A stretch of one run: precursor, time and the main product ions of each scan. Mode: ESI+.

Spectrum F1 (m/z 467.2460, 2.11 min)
strong (>30%): 177.0674 449.1775 273.0645

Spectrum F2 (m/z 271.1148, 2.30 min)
strong (>30%): 99.0444 235.1324 195.1012 135.0804 127.0753 123.0804 193.1222 107.0858 156.0112 109.0651 159.0803 153.0909 125.0960 97.0651 237.1115 95.0859 219.1010 217.1223 125.0598 177.0908 95.0495 81.0704

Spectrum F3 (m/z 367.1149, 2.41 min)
strong (>30%): 309.1666 103.0391 89.0602 99.0444 351.2201 123.0806 95.0495 349.2074 109.0651 133.0858 87.0447 139.0516 107.0857 135.0819 95.0867 183.1036 125.0972 93.0711 111.0818 351.1810 165.0932 153.0925

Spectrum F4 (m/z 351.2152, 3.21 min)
strong (>30%): 351.2201
medium (5-30%): 99.0444 109.0650 85.0653 153.0930 95.0859 125.0961 101.0600 147.1015 93.0704 107.0858 333.2104 167.1064 123.0806 143.1066 117.0911
weak (<5%): 149.0961 95.0495 135.0804 115.0755 183.1019 293.1771

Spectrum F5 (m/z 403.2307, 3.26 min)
strong (>30%): 403.2298
weak (<5%): 99.0443 167.0699 345.1885 125.0961 287.1465 123.0805 107.0494 107.0857 225.1459 331.2087 95.0858 81.0703 109.0650 273.1678 95.0495 97.0650 153.0907 189.1143 111.0806 283.1885 331.1163

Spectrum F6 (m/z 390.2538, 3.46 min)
strong (>30%): 390.2535
medium (5-30%): 149.0231

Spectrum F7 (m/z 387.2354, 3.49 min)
strong (>30%): 387.2346

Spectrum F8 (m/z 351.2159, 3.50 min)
strong (>30%): 351.2138
medium (5-30%): 99.0443 107.0858 101.0601 95.0859 123.0806 93.0703 125.0962 109.0651
weak (<5%): 333.2114 183.1012 81.0703 121.1013 133.1028 149.0980 167.1087 119.0858 153.0908 135.0806 95.0496 85.0653 145.1029

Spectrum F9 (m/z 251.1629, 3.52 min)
strong (>30%): 251.1615
medium (5-30%): 93.0703 233.1524 107.0858 175.1116 81.0704 133.1011 95.0858 105.0701 99.0818 247.0847 123.0805 125.0962 109.0651 109.1015 85.0652 99.0454 119.0857 147.1166 95.0496 145.1009
weak (<5%): 121.1013

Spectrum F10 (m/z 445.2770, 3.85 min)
strong (>30%): 445.2766

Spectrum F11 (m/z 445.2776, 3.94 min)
strong (>30%): 445.2766
weak (<5%): 125.0960 119.0856 107.0858 99.0444 331.2090 95.0859 109.0650 121.1014 81.0704 93.0703 83.0496 429.2513 149.0977 123.0820 95.0497 97.1015 109.1013 143.1084 89.0602 189.1139 85.0660

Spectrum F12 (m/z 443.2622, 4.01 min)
strong (>30%): 443.2610
weak (<5%): 99.0444 89.0601 125.0961 107.0857 99.0809 83.0496 95.0859 117.0911 425.2229 93.0703 109.1013 123.0804 81.0705 97.0653 85.0652 109.0662 133.1012 97.1015 119.0858 95.0495 149.0959

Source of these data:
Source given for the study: environmental samples
Instrument: Q Exactive
Study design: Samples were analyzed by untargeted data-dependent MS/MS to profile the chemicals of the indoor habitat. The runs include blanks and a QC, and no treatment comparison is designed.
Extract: 50% ethanol swab
Setting: roommates apartment
Material: surface swab
Study: MS Human Habitat Group 4
